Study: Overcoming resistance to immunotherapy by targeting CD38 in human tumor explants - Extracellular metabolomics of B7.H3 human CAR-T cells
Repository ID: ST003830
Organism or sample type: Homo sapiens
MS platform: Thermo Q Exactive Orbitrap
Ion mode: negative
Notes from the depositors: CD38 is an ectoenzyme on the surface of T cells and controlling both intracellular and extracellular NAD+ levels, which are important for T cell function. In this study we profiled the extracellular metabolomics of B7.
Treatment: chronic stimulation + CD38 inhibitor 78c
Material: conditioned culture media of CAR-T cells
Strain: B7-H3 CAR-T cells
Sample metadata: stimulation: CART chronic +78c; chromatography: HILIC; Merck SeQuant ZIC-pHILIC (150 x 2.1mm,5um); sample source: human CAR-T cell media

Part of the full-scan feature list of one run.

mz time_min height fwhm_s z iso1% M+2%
445.082 9.21 1.2e6 9 - - -
435.078 9.21 7.6e5 18 - - -
89.028 9.21 5.5e5 14 - - -
184.061 9.21 5.5e5 40 - - -
150.056 9.21 4.7e5 22 - - -
263.040 9.21 4.0e5 8 - - -
365.135 9.21 3.5e5 11 - - -
394.103 9.21 3.5e5 8 - - -
453.105 9.21 3.2e5 14 - - -
199.061 9.21 3.1e5 13 - - -
145.054 9.23 2.3e6 11 - - -
554.159 9.23 2.0e6 9 - - -
321.079 9.23 1.4e6 16 - - -
395.099 9.23 9.4e5 10 - - -
281.027 9.23 5.6e5 11 - - -
394.116 9.23 4.4e5 10 - - -
391.069 9.23 4.4e5 8 - - -
246.061 9.23 4.3e5 13 - - -
511.110 9.23 3.8e5 15 - - -
162.041 9.23 3.5e5 9 - - -
553.161 9.23 3.2e5 8 - - -
139.003 9.23 2.8e5 10 - - -
227.103 9.25 1.2e6 11 - - -
205.017 9.25 1.1e6 10 - - -
300.120 9.25 1.1e6 11 - - -
322.083 9.25 9.0e5 8 - - -
239.065 9.25 8.7e5 8 - - -
535.156 9.25 7.8e5 7 - - -
395.084 9.25 7.0e5 7 - - -
332.114 9.25 6.5e5 7 - - -
348.074 9.25 5.6e5 9 - - -
371.071 9.25 4.9e5 10 - - -
481.148 9.25 3.8e5 7 - - -
227.052 9.25 3.6e5 6 - - -
162.056 9.25 3.3e5 30 - - -
362.089 9.25 3.3e5 9 - - -
203.020 9.27 2.9e6 11 - - -
323.079 9.27 2.4e6 9 - - -
333.111 9.27 2.3e6 8 - - -
380.072 9.27 2.0e6 13 - - -
320.067 9.27 1.4e6 10 - - -
495.163 9.27 1.3e6 7 - - -
175.061 9.27 9.0e5 9 - - -
145.108 9.27 8.0e5 7 - - -
378.085 9.27 7.4e5 10 - - -
168.066 9.27 6.0e5 28 - - -
227.064 9.27 5.9e5 11 - - -
433.079 9.27 5.1e5 9 - - -
180.066 9.27 4.9e5 32 - - -
307.084 9.27 3.6e5 11 - - -
248.077 9.27 3.0e5 11 - - -
481.099 9.27 2.9e5 8 - - -
98.025 9.29 1.0e6 96 - - -
361.007 9.29 9.2e5 13 - - -
333.063 9.29 6.4e5 8 - - -
627.222 9.29 5.3e5 7 - - -
571.150 9.29 4.5e5 7 - - -
187.072 9.29 4.4e5 8 - - -
303.035 9.29 3.8e5 13 - - -
117.036 9.29 3.5e5 17 - - -
183.035 9.29 3.2e5 8 - - -
373.068 9.29 3.0e5 7 - - -
230.066 9.31 1.9e6 10 - - -
459.169 9.31 1.6e6 8 1 25 -
247.093 9.31 1.4e6 13 - - -
125.035 9.31 1.4e6 9 - - -
481.164 9.31 1.4e6 9 1 20 -
329.087 9.31 1.3e6 9 - - -
101.072 9.31 1.3e6 9 - - -
165.019 9.31 1.1e6 13 - - -
181.038 9.31 9.7e5 10 - - -
123.009 9.31 7.7e5 14 - - -
356.149 9.31 5.7e5 6 - - -
215.067 9.31 5.2e5 11 - - -
153.067 9.31 4.8e5 24 - - -
435.142 9.31 3.8e5 10 - - -
458.125 9.31 3.7e5 6 - - -
144.030 9.31 3.3e5 18 - - -
307.077 9.31 3.2e5 11 - - -
96.985 9.31 3.1e5 86 - - -
143.108 9.31 3.0e5 41 - - -
109.040 9.33 2.0e6 10 - - -
291.131 9.33 1.8e6 8 - - -
99.045 9.33 1.7e6 21 - - -
116.071 9.33 1.2e6 83 - - -
188.104 9.33 8.5e5 10 - - -
126.056 9.33 8.1e5 45 - - -
349.077 9.33 7.6e5 15 - - -
218.067 9.33 7.5e5 10 - - -
87.045 9.33 6.0e5 9 - - -
319.027 9.33 6.0e5 9 - - -
449.122 9.33 5.9e5 8 - - -
275.088 9.33 5.6e5 11 - - -
217.083 9.33 5.1e5 8 - - -
212.056 9.33 5.0e5 7 - - -
507.126 9.33 5.0e5 8 - - -
245.077 9.33 4.6e5 10 - - -
361.058 9.33 4.6e5 10 - - -
171.077 9.33 4.5e5 14 - - -
185.042 9.33 4.4e5 13 - - -
377.002 9.33 4.2e5 5 - - -
372.970 9.33 4.1e5 10 - - -
229.044 9.33 3.8e5 7 - - -
726.842 9.33 3.7e5 11 - - -
309.109 9.33 2.9e5 5 - - -
100.040 9.35 2.2e6 20 - - -
145.053 9.35 1.5e6 11 - - -
299.024 9.35 1.3e6 7 - - -
319.078 9.35 1.2e6 8 - - -
130.998 9.35 8.2e5 23 - - -
145.073 9.35 7.9e5 8 - - -
183.017 9.35 7.2e5 11 - - -
259.057 9.35 6.3e5 15 - - -
203.067 9.35 4.7e5 13 - - -
381.073 9.35 4.7e5 11 - - -
126.019 9.35 3.8e5 19 - - -
399.095 9.35 3.6e5 6 - - -
165.067 9.35 3.5e5 24 - - -
289.067 9.35 3.3e5 14 - - -
84.045 9.35 3.1e5 9 - - -
181.050 9.35 2.9e5 7 - - -
292.058 9.37 1.2e6 7 - - -
267.047 9.37 1.1e6 9 - - -
395.064 9.37 8.7e5 8 - - -
294.993 9.37 8.5e5 7 - - -
145.109 9.37 7.1e5 6 - - -
257.077 9.37 6.1e5 8 - - -
337.088 9.37 5.6e5 10 - - -
231.062 9.37 5.0e5 10 - - -
168.015 9.37 4.0e5 11 - - -
209.093 9.37 3.3e5 22 - - -
285.095 9.37 3.2e5 10 - - -
293.997 9.37 2.9e5 7 - - -
299.097 9.39 2.9e6 7 - - -
121.029 9.39 8.0e5 76 - - -
311.109 9.39 6.4e5 10 - - -
467.148 9.39 3.5e5 5 - - -
271.003 9.39 3.2e5 7 - - -
164.035 9.39 3.1e5 18 - - -
315.071 9.39 3.0e5 7 - - -
319.047 9.41 1.3e6 11 - - -
371.083 9.41 8.7e5 14 - - -
374.053 9.41 6.8e5 13 - - -
305.062 9.41 6.3e5 8 - - -
329.032 9.41 6.0e5 10 - - -
365.036 9.41 5.0e5 18 - - -
318.051 9.41 4.1e5 7 - - -
137.072 9.41 3.6e5 25 - - -
450.106 9.41 3.6e5 9 - - -
307.030 9.41 3.3e5 23 - - -
97.041 9.41 3.1e5 22 - - -
234.991 9.41 3.0e5 18 - - -
227.999 9.41 2.9e5 13 - - -
300.039 9.42 1.0e6 10 - - -
208.985 9.42 8.1e5 13 - - -
343.076 9.42 7.5e5 8 - - -
357.027 9.42 6.3e5 8 - - -
131.054 9.42 4.4e5 10 - - -
123.902 9.42 4.4e5 33 - - -
345.027 9.42 4.2e5 13 - - -
242.012 9.42 3.7e5 8 - - -
278.051 9.42 3.5e5 11 - - -
373.057 9.42 3.4e5 8 - - -
175.017 9.44 2.8e6 11 - - -
95.025 9.44 1.2e6 9 - - -
278.002 9.44 9.4e5 11 - - -
346.046 9.44 8.8e5 9 - - -
111.020 9.44 7.1e5 11 - - -
348.062 9.44 6.8e5 14 - - -
322.021 9.44 6.0e5 8 - - -
278.042 9.44 3.6e5 6 - - -
442.120 9.44 3.4e5 7 - - -
341.072 9.44 3.4e5 14 - - -
355.052 9.44 3.2e5 25 - - -
374.041 9.46 2.7e6 11 - - -
153.028 9.46 2.2e6 11 1 6 -
201.021 9.46 1.6e6 10 - - -
285.081 9.46 1.5e6 9 - - -
255.232 9.46 1.4e6 212 1 27 -
166.054 9.46 9.5e5 94 - - -
323.073 9.46 5.3e5 8 - - -
200.024 9.46 5.3e5 10 - - -
171.026 9.46 4.6e5 10 - - -
429.048 9.46 3.7e5 13 - - -
316.035 9.48 2.7e6 10 - - -
339.057 9.48 1.9e6 13 1 18 -
373.039 9.48 1.5e6 8 - - -
329.060 9.48 1.5e6 9 1 14 -
132.043 9.48 9.3e5 9 - - -
253.002 9.48 8.0e5 17 - - -
309.046 9.48 7.4e5 20 - - -
335.042 9.48 6.3e5 13 - - -
222.043 9.48 5.6e5 13 - - -
437.020 9.48 5.4e5 10 - - -
197.006 9.48 5.3e5 9 - - -
333.027 9.48 5.3e5 15 - - -
189.004 9.48 4.4e5 13 - - -
391.051 9.48 4.1e5 10 - - -
325.041 9.48 4.1e5 17 - - -
507.079 9.48 3.4e5 11 - - -
